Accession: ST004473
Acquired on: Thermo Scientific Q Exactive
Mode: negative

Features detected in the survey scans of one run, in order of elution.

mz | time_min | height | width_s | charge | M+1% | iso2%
331.000 | 17.17 | 2.5e5 | 3 | - | - | -
198.976 | 17.18 | 6.9e5 | 28 | - | - | -
576.998 | 17.18 | 5.1e5 | 9 | - | - | -
927.966 | 17.18 | 4.2e5 | 4 | - | - | -
513.488 | 17.18 | 3.6e5 | 6 | - | - | -
616.996 | 17.18 | 4.1e5 | 3 | - | - | -
886.467 | 17.18 | 3.5e5 | 2 | - | - | -
526.987 | 17.18 | 2.9e5 | 5 | - | - | -
633.980 | 17.19 | 4.3e5 | 2 | - | - | -
387.313 | 17.19 | 3.6e5 | 5 | - | - | -
669.974 | 17.19 | 3.6e5 | 4 | - | - | -
681.961 | 17.19 | 3.4e5 | 2 | - | - | -
718.468 | 17.19 | 2.8e5 | 2 | - | - | -
304.817 | 17.19 | 6.4e5 | 2 | - | - | -
554.490 | 17.19 | 5.9e5 | 5 | - | - | -
180.932 | 17.19 | 3.5e5 | 16 | - | - | -
563.514 | 17.20 | 2.4e5 | 3 | - | - | -
696.989 | 17.20 | 1.4e6 | 43 | - | - | -
561.975 | 17.20 | 4.7e5 | 3 | - | - | -
726.980 | 17.20 | 4.3e5 | 3 | - | - | -
364.978 | 17.20 | 2.9e5 | 7 | - | - | -
522.012 | 17.20 | 2.7e5 | 3 | - | - | -
141.955 | 17.20 | 2.6e5 | 2 | - | - | -
222.895 | 17.21 | 7.8e5 | 9 | - | - | -
304.821 | 17.21 | 6.8e5 | 10 | - | - | -
874.485 | 17.21 | 4.2e5 | 3 | - | - | -
677.465 | 17.22 | 4.0e5 | 3 | - | - | -
210.000 | 17.22 | 2.9e5 | 5 | - | - | -
551.976 | 17.22 | 2.4e5 | 5 | - | - | -
722.461 | 17.22 | 3.2e5 | 2 | - | - | -
534.996 | 17.22 | 2.8e5 | 7 | - | - | -
643.979 | 17.22 | 2.5e5 | 4 | - | - | -
223.146 | 17.23 | 8.7e5 | 5 | - | - | -
710.481 | 17.23 | 7.5e5 | 9 | - | - | -
740.978 | 17.23 | 6.7e5 | 28 | - | - | -
565.969 | 17.23 | 6.0e5 | 2 | - | - | -
735.007 | 17.23 | 4.7e5 | 2 | - | - | -
292.003 | 17.23 | 2.6e5 | 9 | - | - | -
635.992 | 17.23 | 8.0e5 | 13 | - | - | -
493.492 | 17.23 | 5.3e5 | 2 | - | - | -
904.985 | 17.23 | 4.1e5 | 6 | - | - | -
792.981 | 17.23 | 3.1e5 | 4 | - | - | -
583.482 | 17.23 | 2.9e5 | 4 | - | - | -
686.478 | 17.23 | 2.7e5 | 7 | - | - | -
509.988 | 17.24 | 4.0e5 | 5 | - | - | -
97.026 | 17.24 | 2.6e5 | 2 | - | - | -
136.991 | 17.24 | 2.2e5 | 3 | - | - | -
758.968 | 17.24 | 6.0e5 | 2 | - | - | -
472.037 | 17.24 | 3.2e5 | 2 | - | - | -
594.990 | 17.25 | 1.3e6 | 23 | 1 | 10 | -
78.959 | 17.25 | 1.3e6 | 4 | - | - | -
967.968 | 17.25 | 4.0e5 | 4 | 2 | 70 | -
262.877 | 17.25 | 3.3e5 | 12 | - | - | -
729.976 | 17.25 | 3.1e5 | 4 | - | - | -
106.041 | 17.25 | 9.7e5 | 2 | - | - | -
751.482 | 17.25 | 8.4e5 | 14 | - | - | -
635.963 | 17.25 | 5.2e5 | 7 | - | - | -
183.014 | 17.25 | 3.9e5 | 2 | - | - | -
156.998 | 17.25 | 3.1e5 | 5 | - | - | -
845.465 | 17.25 | 3.0e5 | 10 | 2 | 136 | -
714.956 | 17.26 | 7.2e5 | 52 | - | - | -
455.014 | 17.26 | 6.0e5 | 2 | - | - | -
570.987 | 17.26 | 4.6e5 | 2 | - | - | -
144.024 | 17.26 | 4.2e5 | 9 | - | - | -
389.006 | 17.26 | 4.2e5 | 14 | - | - | -
594.962 | 17.26 | 4.1e5 | 3 | - | - | -
365.964 | 17.26 | 4.0e5 | 2 | - | - | -
669.479 | 17.26 | 7.7e5 | 9 | - | - | -
362.982 | 17.26 | 6.8e5 | 37 | - | - | -
647.972 | 17.26 | 5.1e5 | 5 | - | - | -
142.075 | 17.26 | 4.3e5 | 10 | - | - | -
534.980 | 17.26 | 4.2e5 | 4 | - | - | -
852.951 | 17.26 | 3.0e5 | 7 | - | - | -
681.460 | 17.26 | 2.6e5 | 4 | - | - | -
694.505 | 17.26 | 2.4e5 | 2 | - | - | -
844.964 | 17.27 | 1.3e6 | 34 | - | - | -
451.988 | 17.27 | 4.4e5 | 2 | - | - | -
796.960 | 17.27 | 4.3e5 | 4 | - | - | -
636.494 | 17.27 | 3.8e5 | 2 | - | - | -
718.467 | 17.27 | 3.6e5 | 3 | - | - | -
155.033 | 17.27 | 2.4e5 | 4 | - | - | -
386.739 | 17.27 | 4.3e5 | 4 | - | - | -
120.017 | 17.27 | 2.5e5 | 7 | - | - | -
118.051 | 17.27 | 2.4e5 | 2 | - | - | -
914.986 | 17.28 | 7.4e5 | 5 | - | - | -
885.966 | 17.28 | 6.4e5 | 5 | - | - | -
494.969 | 17.28 | 4.1e5 | 2 | - | - | -
710.973 | 17.28 | 3.9e5 | 2 | - | - | -
127.997 | 17.28 | 1.6e6 | 40 | - | - | -
78.959 | 17.28 | 1.1e6 | 4 | - | - | -
280.979 | 17.28 | 1.0e6 | 17 | - | - | -
804.463 | 17.28 | 4.1e5 | 5 | - | - | -
604.474 | 17.28 | 3.9e5 | 3 | - | - | -
529.986 | 17.28 | 3.3e5 | 3 | - | - | -
674.978 | 17.28 | 3.2e5 | 3 | - | - | -
829.491 | 17.28 | 2.8e5 | 2 | - | - | -
98.975 | 17.28 | 2.4e5 | 7 | - | - | -
386.784 | 17.29 | 1.4e6 | 16 | - | - | -
553.989 | 17.29 | 1.4e6 | 30 | - | - | -
562.971 | 17.29 | 5.5e5 | 4 | - | - | -
874.485 | 17.29 | 4.7e5 | 4 | - | - | -
541.979 | 17.29 | 3.3e5 | 3 | - | - | -
849.984 | 17.29 | 3.2e5 | 2 | - | - | -
720.950 | 17.29 | 3.0e5 | 2 | - | - | -
628.477 | 17.29 | 7.0e5 | 4 | - | - | -
758.967 | 17.29 | 6.4e5 | 3 | - | - | -
493.492 | 17.29 | 5.4e5 | 4 | - | - | -
550.622 | 17.29 | 3.3e5 | 10 | - | - | -
621.999 | 17.29 | 3.0e5 | 4 | - | - | -
522.011 | 17.29 | 2.9e5 | 3 | - | - | -
512.986 | 17.30 | 1.2e6 | 9 | - | - | -
659.002 | 17.30 | 5.1e5 | 5 | - | - | -
471.986 | 17.30 | 3.4e5 | 2 | - | - | -
751.979 | 17.30 | 3.3e5 | 2 | - | - | -
763.462 | 17.30 | 3.2e5 | 2 | - | - | -
800.471 | 17.30 | 3.0e5 | 3 | - | - | -
493.995 | 17.30 | 1.2e6 | 46 | - | - | -
471.009 | 17.30 | 9.4e5 | 51 | - | - | -
222.894 | 17.30 | 8.4e5 | 6 | - | - | -
82.003 | 17.30 | 6.3e5 | 8 | - | - | -
468.706 | 17.30 | 6.2e5 | 16 | - | - | -
781.003 | 17.30 | 4.7e5 | 3 | - | - | -
87.009 | 17.30 | 4.0e5 | 3 | - | - | -
606.998 | 17.30 | 3.6e5 | 2 | - | - | -
424.983 | 17.30 | 3.5e5 | 3 | - | - | -
837.978 | 17.30 | 3.2e5 | 2 | - | - | -
630.959 | 17.30 | 2.8e5 | 4 | - | - | -
926.967 | 17.31 | 1.1e6 | 31 | - | - | -
676.964 | 17.31 | 6.9e5 | 2 | - | - | -
817.010 | 17.31 | 3.9e5 | 2 | - | - | -
927.468 | 17.31 | 2.8e5 | 2 | - | - | -
808.982 | 17.31 | 2.5e5 | 2 | - | - | -
788.489 | 17.32 | 4.6e5 | 3 | - | - | -
658.500 | 17.32 | 3.4e5 | 3 | - | - | -
565.970 | 17.32 | 3.1e5 | 4 | - | - | -
304.817 | 17.32 | 6.2e5 | 3 | - | - | -
619.020 | 17.32 | 2.8e5 | 2 | - | - | -
200.972 | 17.32 | 2.6e5 | 5 | - | - | -
447.967 | 17.32 | 2.4e5 | 9 | - | - | -
674.037 | 17.33 | 5.7e5 | 4 | - | - | -
838.543 | 17.33 | 4.1e5 | 2 | - | - | -
488.984 | 17.33 | 3.0e5 | 4 | - | - | -
463.969 | 17.33 | 2.8e5 | 5 | - | - | -
645.476 | 17.33 | 2.6e5 | 5 | - | - | -
636.994 | 17.33 | 2.5e5 | 3 | - | - | -
756.982 | 17.33 | 2.5e5 | 7 | - | - | -
305.223 | 17.34 | 6.0e5 | 2 | - | - | -
563.515 | 17.34 | 3.6e5 | 3 | - | - | -
505.472 | 17.34 | 2.6e5 | 3 | - | - | -
756.541 | 17.34 | 4.5e5 | 4 | - | - | -
973.528 | 17.34 | 2.6e5 | 7 | - | - | -
140.798 | 17.35 | 7.3e5 | 4 | 3 | 38 | -
685.976 | 17.35 | 7.1e5 | 8 | - | - | -
833.485 | 17.35 | 6.9e5 | 8 | - | - | -
799.968 | 17.35 | 5.7e5 | 4 | - | - | -
863.006 | 17.35 | 3.5e5 | 7 | - | - | -
551.976 | 17.35 | 3.1e5 | 2 | - | - | -
841.471 | 17.35 | 2.6e5 | 2 | - | - | -
945.008 | 17.35 | 2.6e5 | 2 | - | - | -
142.321 | 17.35 | 2.6e5 | 5 | - | - | -
874.485 | 17.35 | 5.9e5 | 5 | - | - | -
956.489 | 17.35 | 3.9e5 | 3 | - | - | -
615.955 | 17.35 | 3.5e5 | 2 | - | - | -
744.014 | 17.35 | 2.8e5 | 2 | - | - | -
792.483 | 17.36 | 7.4e5 | 12 | - | - | -
741.006 | 17.36 | 5.1e5 | 7 | - | - | -
653.505 | 17.36 | 4.4e5 | 1 | - | - | -
387.313 | 17.36 | 4.3e5 | 5 | - | - | -
927.467 | 17.36 | 3.1e5 | 3 | - | - | -
808.983 | 17.36 | 2.9e5 | 2 | - | - | -
180.038 | 17.36 | 2.7e5 | 15 | - | - | -
803.962 | 17.36 | 6.9e5 | 2 | - | - | -
904.983 | 17.36 | 4.6e5 | 5 | - | - | -
595.491 | 17.36 | 3.8e5 | 9 | - | - | -
537.016 | 17.36 | 3.4e5 | 2 | - | - | -
99.038 | 17.36 | 2.8e5 | 7 | - | - | -
885.966 | 17.37 | 5.0e5 | 4 | - | - | -
823.011 | 17.37 | 3.9e5 | 2 | - | - | -
181.087 | 17.37 | 3.1e5 | 5 | - | - | -
139.725 | 17.38 | 2.9e5 | 4 | - | - | -
727.481 | 17.38 | 2.8e5 | 4 | - | - | -
124.002 | 17.38 | 2.7e5 | 2 | - | - | -
451.989 | 17.38 | 5.9e5 | 2 | - | - | -
361.993 | 17.38 | 3.1e5 | 4 | - | - | -
142.324 | 17.39 | 3.1e5 | 15 | - | - | -
677.466 | 17.39 | 2.9e5 | 3 | - | - | -
553.959 | 17.39 | 2.6e5 | 3 | - | - | -
791.982 | 17.39 | 1.3e6 | 35 | - | - | -
387.270 | 17.40 | 1.5e6 | 7 | 1 | 8 | -
469.354 | 17.40 | 6.8e5 | 7 | - | - | -
120.038 | 17.40 | 5.6e5 | 6 | - | - | -
796.960 | 17.40 | 5.1e5 | 5 | - | - | -
493.492 | 17.40 | 4.8e5 | 3 | - | - | -
639.956 | 17.40 | 3.0e5 | 4 | - | - | -
345.221 | 17.40 | 2.5e5 | 7 | - | - | -
735.507 | 17.40 | 4.3e5 | 2 | - | - | -
833.984 | 17.40 | 3.7e5 | 3 | - | - | -
551.445 | 17.40 | 3.6e5 | 5 | - | - | -
155.033 | 17.40 | 3.2e5 | 5 | - | - | -
897.946 | 17.40 | 2.8e5 | 5 | - | - | -
